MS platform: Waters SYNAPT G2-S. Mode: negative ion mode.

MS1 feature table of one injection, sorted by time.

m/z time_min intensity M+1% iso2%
240.903 0.24 4.2e2 - -
212.002 0.51 3.0e2 - -
440.885 0.57 5.2e2 - -
159.029 0.85 1.4e3 - -
119.035 0.85 1.3e3 - -
115.003 0.85 1.2e3 - -
130.051 0.85 8.7e2 - -
134.895 0.91 1.4e3 - -
254.855 0.91 8.4e2 - -
180.912 0.91 4.2e2 - -
270.958 0.99 6.6e2 - -
213.002 1.05 1.5e3 - -
216.098 1.05 1.3e3 - -
199.941 1.05 1.2e3 - -
228.939 1.05 1.1e3 - -
168.890 1.05 7.6e2 - -
474.882 1.05 7.2e2 - -
277.003 1.05 4.1e2 - -
279.906 1.05 4.1e2 - -
409.042 1.05 4.0e2 - -
380.021 1.05 2.8e2 - -
160.061 1.10 1.4e3 - -
292.957 1.10 1.2e3 - -
253.083 1.10 8.5e2 - -
280.973 1.10 7.9e2 - -
280.988 1.10 6.2e2 - -
442.004 1.10 6.0e2 - -
364.026 1.10 5.8e2 - -
424.973 1.10 5.6e2 - -
375.976 1.10 5.4e2 - -
165.067 1.10 4.0e2 - -
248.968 1.18 1.1e3 - -
394.134 1.18 9.5e2 - -
337.999 1.18 9.4e2 - -
347.946 1.18 6.5e2 - -
329.005 1.18 3.5e2 - -
148.040 1.24 1.4e3 - -
338.087 1.24 1.4e3 - -
157.014 1.24 1.3e3 - -
245.093 1.24 8.8e2 - -
144.030 1.24 8.0e2 - -
257.077 1.32 1.3e3 - -
287.041 1.32 1.2e3 - -
291.018 1.32 1.1e3 - -
463.105 1.32 5.5e2 - -
327.083 1.32 5.4e2 - -
252.948 1.32 5.1e2 - -
673.083 1.32 4.0e2 - -
169.012 1.32 2.7e2 - -
312.957 1.32 2.7e2 - -
186.929 1.38 6.2e2 - -
433.118 1.38 5.2e2 - -
323.035 1.38 4.5e2 - -
244.968 1.38 4.2e2 - -
164.928 1.38 3.6e2 - -
263.103 1.38 3.3e2 - -
369.041 1.38 3.2e2 - -
172.061 1.38 3.1e2 - -
229.069 1.46 1.4e3 - -
267.095 1.46 1.4e3 - -
166.014 1.46 1.1e3 - -
344.041 1.46 1.1e3 - -
152.071 1.46 9.5e2 - -
392.059 1.46 9.5e2 - -
346.054 1.46 8.3e2 - -
160.999 1.46 8.1e2 - -
282.085 1.46 6.9e2 - -
267.074 1.46 5.3e2 - -
231.033 1.46 5.3e2 - -
232.976 1.52 1.4e3 - -
102.056 1.52 1.1e3 - -
171.028 1.52 7.3e2 - -
250.038 1.52 6.0e2 - -
216.919 1.52 2.4e2 - -
135.031 1.57 1.2e3 - -
112.986 1.57 4.7e2 - -
439.014 1.57 3.9e2 - -
206.976 1.57 3.4e2 - -
107.050 1.57 2.9e2 - -
143.035 1.65 1.4e3 - -
234.991 1.65 1.3e3 - -
194.049 1.65 1.2e3 - -
174.956 1.65 1.0e3 - -
145.931 1.65 6.6e2 - -
248.961 1.65 3.5e2 - -
259.129 1.71 1.3e3 - -
339.031 1.71 8.4e2 - -
299.075 1.71 8.4e2 - -
246.044 1.71 8.2e2 - -
171.066 1.71 6.9e2 - -
211.072 1.71 4.7e2 - -
220.065 1.79 1.5e3 - -
111.045 1.79 1.2e3 - -
216.033 1.79 1.1e3 - -
329.050 1.79 7.1e2 - -
244.028 1.79 6.5e2 - -
262.075 1.85 1.3e3 - -
445.098 1.85 9.0e2 - -
166.050 1.85 7.2e2 - -
101.024 1.93 1.5e3 - -
403.122 1.99 1.4e3 - -
249.007 1.99 1.3e3 - -
387.091 1.99 1.2e3 - -
417.103 1.99 1.1e3 - -
143.071 2.05 1.2e3 - -
176.028 2.05 1.1e3 - -
443.118 2.05 1.0e3 - -
103.004 2.05 9.3e2 - -
195.030 2.05 9.1e2 - -
157.014 2.05 6.8e2 - -
301.001 2.13 1.3e3 - -
137.061 2.13 1.3e3 - -
349.131 2.13 8.5e2 - -
180.066 2.13 8.3e2 - -
423.148 2.19 1.4e3 - -
393.081 2.19 1.3e3 - -
380.165 2.19 1.2e3 - -
229.071 2.19 1.2e3 - -
287.149 2.27 1.4e3 - -
315.017 2.27 1.1e3 - -
407.097 2.27 7.8e2 - -
467.118 2.33 1.0e3 - -
241.071 2.33 6.9e2 - -
209.081 2.41 1.4e3 - -
341.031 2.41 1.3e3 - -
376.139 2.41 1.2e3 - -
445.132 2.41 7.5e2 - -
313.037 2.41 7.0e2 - -
299.022 2.47 1.1e3 - -
461.201 2.47 8.8e2 - -
235.059 2.47 8.1e2 - -
281.101 2.47 6.3e2 - -
369.116 2.53 1.0e3 - -
318.101 2.61 7.5e2 - -
305.103 2.61 6.7e2 - -
351.147 2.67 1.4e3 - -
245.138 2.67 1.4e3 - -
223.096 2.67 1.2e3 - -
391.159 2.67 1.1e3 - -
153.092 2.67 1.0e3 - -
375.164 2.67 9.5e2 - -
205.050 2.67 9.2e2 - -
473.200 2.67 8.6e2 - -
459.184 2.67 6.7e2 - -
227.128 2.75 1.4e3 - -
292.121 2.75 1.2e3 - -
183.066 2.75 1.2e3 - -
427.158 2.75 1.0e3 - -
471.148 2.75 8.4e2 - -
334.131 2.75 7.9e2 - -
122.037 2.75 6.8e2 - -
443.153 2.81 1.4e3 - -
308.116 2.81 1.2e3 - -
467.152 2.81 1.1e3 - -
330.100 2.89 9.3e2 - -
405.048 2.95 1.0e3 - -
380.176 3.00 7.8e2 - -
213.113 3.00 6.5e2 - -
246.016 3.00 3.4e2 - -
319.139 3.14 1.2e3 - -
295.118 3.14 1.2e3 - -
221.080 3.14 9.4e2 - -
325.037 3.14 7.9e2 - -
465.099 3.14 6.9e2 - -
411.128 3.14 4.9e2 - -
423.128 3.14 4.7e2 - -
315.055 3.14 4.0e2 - -
289.038 3.22 1.5e3 - -
519.150 3.22 1.4e3 - -
371.132 3.22 1.3e3 - -
301.165 3.22 9.5e2 - -
193.086 3.22 4.2e2 - -
346.132 3.28 1.4e3 - -
299.160 3.28 1.4e3 - -
405.118 3.28 1.3e3 - -
271.028 3.28 1.3e3 - -
449.105 3.28 9.3e2 - -
330.137 3.28 5.9e2 - -
249.075 3.28 5.6e2 - -
225.075 3.28 5.5e2 - -
246.038 3.28 4.3e2 - -
269.102 3.36 1.2e3 - -
507.147 3.36 1.2e3 - -
307.115 3.36 6.7e2 - -
301.038 3.36 6.3e2 - -
285.169 3.36 5.3e2 - -
283.154 3.36 3.9e2 - -
435.183 3.36 2.8e2 - -
497.195 3.42 1.3e3 - -
185.118 3.42 1.3e3 - -
333.191 3.42 8.0e2 - -
251.090 3.42 7.8e2 - -
189.054 3.42 7.0e2 - -
227.092 3.42 5.2e2 - -
205.087 3.42 4.9e2 - -
339.070 3.42 4.5e2 - -
431.151 3.48 1.0e3 - -
229.108 3.48 8.1e2 - -
521.160 3.48 7.7e2 - -
313.164 3.48 6.8e2 - -
519.109 3.48 3.8e2 - -
565.183 3.48 2.8e2 - -
451.120 3.56 1.4e3 - -
191.071 3.56 1.1e3 - -
407.190 3.56 8.4e2 - -
329.103 3.56 7.6e2 - -
493.165 3.56 4.9e2 - -
339.865 3.56 2.6e2 - -
297.043 3.62 1.3e3 - -
267.122 3.62 9.4e2 - -
349.092 3.62 6.8e2 - -
318.135 3.62 5.2e2 - -
267.085 3.62 4.4e2 - -
233.081 3.62 4.3e2 - -
563.169 3.62 4.3e2 - -
131.035 3.62 4.0e2 - -
299.058 3.62 3.4e2 - -
297.169 3.62 3.3e2 - -
527.120 3.62 3.0e2 - -
332.116 3.70 6.4e2 - -
186.931 3.70 4.9e2 - -
392.179 3.75 9.0e2 - -
171.103 3.75 8.6e2 - -
235.098 3.75 6.9e2 - -
406.180 3.75 3.0e2 - -
394.095 3.83 1.4e3 - -
239.128 3.83 1.3e3 - -
306.138 3.83 1.0e3 - -
297.130 3.83 5.5e2 - -
467.117 3.83 4.1e2 - -
114.027 3.83 3.2e2 - -
229.144 3.89 1.4e3 - -
297.096 3.89 1.3e3 - -
387.165 3.89 1.3e3 - -
453.155 3.89 9.1e2 - -
349.186 3.89 6.5e2 - -
497.105 3.89 4.8e2 - -
463.215 3.89 2.1e2 - -
194.905 3.89 2.0e2 - -
389.216 3.95 1.2e3 - -
499.214 3.95 1.0e3 - -
315.142 3.95 7.4e2 - -
419.094 3.95 7.1e2 - -
280.117 3.95 3.8e2 - -
261.075 3.95 3.1e2 - -
407.136 3.95 3.1e2 - -
373.151 4.03 3.2e2 - -
339.867 4.03 2.7e2 - -
397.113 4.09 1.4e3 - -
153.092 4.09 1.4e3 - -
316.120 4.09 5.4e2 - -
254.926 4.09 4.3e2 - -
102.957 4.09 3.4e2 - -
384.933 4.09 2.9e2 - -
130.966 4.17 1.4e3 - -
271.027 4.17 9.9e2 - -
242.997 4.17 8.8e2 - -
265.144 4.17 5.1e2 - -
554.128 4.22 1.4e3 - -
437.107 4.22 1.2e3 - -
539.247 4.22 1.1e3 49 -
334.170 4.22 3.5e2 - -
149.908 4.22 3.1e2 - -
254.916 4.22 2.8e2 - -
359.170 4.22 2.8e2 - -
179.071 4.30 1.5e3 - -
607.233 4.30 4.1e2 - -
289.105 4.30 4.1e2 - -
473.184 4.30 2.5e2 - -
499.177 4.36 5.7e2 - -
245.082 4.36 3.0e2 - -
501.228 4.36 2.5e2 - -
398.109 4.36 2.4e2 - -
441.136 4.42 1.2e3 - -
475.216 4.42 7.2e2 - -
364.049 4.42 6.9e2 - -
207.931 4.42 3.7e2 - -
356.112 4.42 3.6e2 - -
188.010 4.42 2.8e2 - -
399.106 4.50 1.1e3 - -
411.125 4.50 1.1e3 - -
439.160 4.50 6.1e2 - -
406.127 4.50 4.2e2 - -
257.139 4.50 3.8e2 - -
209.118 4.50 3.7e2 - -
128.035 4.56 1.1e3 - -
329.103 4.56 6.2e2 - -
339.142 4.56 6.0e2 - -
421.090 4.56 3.3e2 - -
367.136 4.64 1.4e3 - -
443.129 4.64 1.1e3 - -
277.165 4.64 5.6e2 - -
491.153 4.70 3.0e2 - -
495.144 4.78 1.3e3 - -
616.276 4.78 1.3e3 - -
195.913 4.78 1.1e3 - -
292.123 4.78 3.0e2 - -
375.878 4.78 2.5e2 - -
383.134 4.83 1.4e3 - -
485.072 4.83 1.4e3 - -
405.111 4.83 1.2e3 - -
565.084 4.83 1.2e3 - -
289.107 4.83 4.6e2 - -
445.173 4.83 4.1e2 - -
339.865 4.83 3.7e2 - -
512.059 4.89 8.5e2 - -
457.170 4.89 5.1e2 - -
393.238 4.89 3.9e2 - -
287.149 4.89 2.2e2 - -
371.134 4.97 6.4e2 - -
301.072 4.97 4.4e2 - -
475.835 4.97 2.5e2 - -
131.035 4.97 2.0e2 - -
130.966 5.03 1.5e3 - -
179.071 5.03 1.3e3 - -
541.266 5.03 5.2e2 - -
186.930 5.03 5.1e2 - -
497.162 5.03 4.0e2 - -
186.938 5.03 1.9e2 - -
359.172 5.03 1.9e2 - -
253.106 5.11 1.0e3 - -
225.112 5.11 7.4e2 - -
407.133 5.11 5.5e2 - -
471.223 5.11 3.7e2 - -
349.187 5.11 2.7e2 - -
150.916 5.11 2.5e2 - -
333.092 5.17 1.2e3 - -
501.092 5.17 2.4e2 - -
279.122 5.17 2.4e2 - -
322.911 5.17 2.1e2 - -
403.158 5.24 9.5e2 - -
341.157 5.24 8.6e2 - -
239.092 5.24 7.8e2 - -
514.892 5.24 2.4e2 - -
371.899 5.24 1.9e2 - -
146.961 5.30 7.6e2 - -
386.189 5.30 6.2e2 - -
243.879 5.30 5.6e2 - -
384.934 5.30 4.7e2 - -
452.922 5.30 3.2e2 - -
407.847 5.30 1.7e2 - -
151.923 5.36 9.0e2 - -
316.947 5.36 7.9e2 - -
304.913 5.36 4.5e2 - -
317.880 5.36 4.0e2 - -
254.916 5.36 3.2e2 - -
149.908 5.36 2.6e2 - -
285.169 5.36 2.0e2 - -
235.926 5.44 1.4e3 - -
242.943 5.44 1.0e3 - -
273.043 5.44 6.0e2 - -
310.930 5.44 3.5e2 - -
164.927 5.44 2.9e2 - -
180.973 5.50 1.2e3 - -
477.171 5.50 8.3e2 - -
289.884 5.50 7.5e2 - -
381.118 5.50 6.2e2 - -
101.941 5.58 9.0e2 - -
289.067 5.58 6.8e2 - -
167.918 5.58 2.8e2 - -
283.050 5.58 2.6e2 - -
207.103 5.63 9.3e2 - -
219.066 5.63 7.5e2 - -
473.102 5.63 3.3e2 - -
299.184 5.63 2.7e2 - -
423.128 5.71 1.3e3 - -
414.166 5.71 1.1e3 - -
378.917 5.71 5.0e2 - -
493.172 5.71 3.8e2 - -
397.858 5.71 3.6e2 - -
375.165 5.77 1.1e3 - -
163.076 5.77 6.0e2 - -
190.928 5.77 5.5e2 - -
477.136 5.83 9.4e2 - -
435.127 5.83 6.1e2 - -
430.180 5.83 4.1e2 - -
228.009 5.91 1.1e3 - -
391.160 5.91 9.6e2 - -
501.231 5.91 6.6e2 - -
399.130 5.91 5.9e2 - -
307.117 5.91 5.3e2 - -
449.236 5.97 1.2e3 - -
523.141 5.97 1.2e3 - -
445.171 5.97 1.1e3 - -
419.190 5.97 1.0e3 - -
483.185 5.97 7.3e2 - -
461.202 5.97 5.2e2 - -
285.134 6.05 1.4e3 - -
429.137 6.05 1.1e3 - -
491.212 6.05 9.8e2 - -
447.127 6.05 4.4e2 - -
479.152 6.11 1.1e3 - -
348.148 6.11 1.0e3 - -
456.167 6.11 9.1e2 - -
215.019 6.11 8.5e2 - -
363.202 6.11 5.6e2 - -
245.080 6.19 1.1e3 - -
358.169 6.19 9.5e2 - -
207.931 6.19 3.7e2 - -
414.157 6.25 1.4e3 - -
